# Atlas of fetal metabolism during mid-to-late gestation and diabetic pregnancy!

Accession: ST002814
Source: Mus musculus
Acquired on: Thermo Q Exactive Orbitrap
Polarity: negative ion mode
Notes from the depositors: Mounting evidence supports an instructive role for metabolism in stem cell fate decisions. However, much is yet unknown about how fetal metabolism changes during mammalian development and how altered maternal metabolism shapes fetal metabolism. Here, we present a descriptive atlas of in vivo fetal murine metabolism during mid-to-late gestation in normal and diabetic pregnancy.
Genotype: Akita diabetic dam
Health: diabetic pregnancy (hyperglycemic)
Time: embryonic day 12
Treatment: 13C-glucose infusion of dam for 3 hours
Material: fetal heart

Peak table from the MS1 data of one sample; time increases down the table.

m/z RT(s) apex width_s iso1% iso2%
158.9100 1385 2.0e4 27 - -
360.8863 1385 1.3e4 190 - -
219.2098 1385 1.2e4 50 - -
252.0312 1385 9.4e3 80 - -
163.1111 1388 2.8e4 20 - -
166.0462 1388 1.7e4 33 - -
101.9792 1388 1.4e4 39 - -
378.0433 1388 1.0e4 65 - -
167.0519 1392 1.9e4 14 - -
121.0642 1392 1.4e4 219 - -
95.9840 1392 1.1e4 126 - -
182.9546 1395 1.4e5 126 - -
182.9911 1395 9.5e4 50 - -
184.9509 1395 4.8e4 101 - -
120.0437 1395 3.0e4 24 - -
146.9644 1395 1.8e4 18 - -
235.9522 1395 1.6e4 45 - -
343.0617 1395 1.1e4 78 - -
200.9102 1399 1.4e4 161 - -
251.0306 1399 9.8e3 130 - -
182.9793 1402 3.9e4 38 - -
292.8964 1402 9.3e3 90 - -
184.9935 1406 1.7e4 69 - -
96.9910 1406 9.2e3 41 - -
224.9290 1410 3.6e4 111 - -
79.9553 1410 3.3e4 104 - -
200.0017 1410 1.2e4 124 - -
124.0056 1410 1.2e4 104 - -
290.9009 1413 2.3e4 99 - -
398.0189 1413 1.9e4 151 - -
184.9249 1413 1.4e4 97 - -
373.9796 1413 1.3e4 186 - -
184.9871 1417 4.2e4 136 - -
226.9244 1417 1.4e4 147 - -
116.9054 1417 1.1e4 80 - -
228.9497 1417 9.8e3 115 - -
182.9467 1421 4.6e4 58 - -
182.9239 1421 1.9e4 54 - -
109.9402 1421 1.7e4 144 - -
184.9432 1421 1.6e4 89 - -
